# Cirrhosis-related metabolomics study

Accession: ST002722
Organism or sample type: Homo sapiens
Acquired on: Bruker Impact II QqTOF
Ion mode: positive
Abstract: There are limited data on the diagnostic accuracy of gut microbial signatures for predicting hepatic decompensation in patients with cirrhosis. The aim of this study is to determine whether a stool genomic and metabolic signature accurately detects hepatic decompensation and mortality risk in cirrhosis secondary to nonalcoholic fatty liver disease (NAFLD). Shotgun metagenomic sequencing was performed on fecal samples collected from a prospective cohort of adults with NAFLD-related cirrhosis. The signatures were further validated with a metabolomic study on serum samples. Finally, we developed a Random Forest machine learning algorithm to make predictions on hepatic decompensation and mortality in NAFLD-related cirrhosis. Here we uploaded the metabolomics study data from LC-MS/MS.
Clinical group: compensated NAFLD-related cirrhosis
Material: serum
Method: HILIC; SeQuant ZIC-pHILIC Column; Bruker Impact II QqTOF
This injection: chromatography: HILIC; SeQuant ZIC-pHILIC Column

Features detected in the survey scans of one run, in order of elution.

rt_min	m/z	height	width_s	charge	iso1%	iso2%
24.63	221.088	4.3e2	1	-	-	-
24.65	315.231	9.1e2	24	-	-	-
24.65	219.054	4.1e2	3	-	-	-
24.65	329.209	5.1e2	4	-	-	-
24.68	140.069	5.0e2	5	-	-	-
24.72	128.071	8.0e2	11	-	-	-
24.72	235.048	5.7e2	8	-	-	-
24.73	177.008	8.0e2	2	-	-	-
24.73	132.103	5.9e2	7	-	-	-
24.73	141.040	5.6e2	5	-	-	-
24.73	219.052	4.5e2	3	-	-	-
24.73	201.061	4.7e2	7	-	-	-
24.73	73.065	6.2e2	5	-	-	-
24.85	201.060	5.6e2	4	-	-	-
24.86	141.040	5.4e2	8	-	-	-
24.88	329.212	5.0e2	4	-	-	-
24.89	237.064	5.7e2	2	-	-	-
24.92	177.008	8.4e2	20	-	-	-
24.92	73.065	6.0e2	3	-	-	-
24.92	173.986	6.7e2	48	-	-	-
24.92	126.055	4.4e2	3	-	-	-
24.95	116.987	7.7e2	23	-	-	-
24.96	217.039	9.1e2	18	-	-	-
24.96	219.054	5.6e2	2	-	-	-
24.98	315.230	7.8e2	12	-	-	-
24.98	132.103	6.2e2	12	-	-	-
24.98	73.065	6.0e2	9	-	-	-
24.98	125.072	5.0e2	4	-	-	-
24.99	235.049	5.0e2	6	-	-	-
25.03	126.055	4.6e2	5	-	-	-
25.04	221.087	8.5e2	32	-	-	-
25.04	237.065	4.5e2	3	-	-	-
25.04	162.034	4.5e2	3	-	-	-
25.04	201.061	5.6e2	2	-	-	-
25.05	305.965	5.9e2	5	-	-	-
25.05	128.071	6.9e2	12	-	-	-
25.06	163.019	6.4e2	5	-	-	-
25.11	116.986	5.9e2	9	-	-	-
25.13	305.966	6.4e2	9	-	-	-
25.14	172.990	5.4e2	5	-	-	-
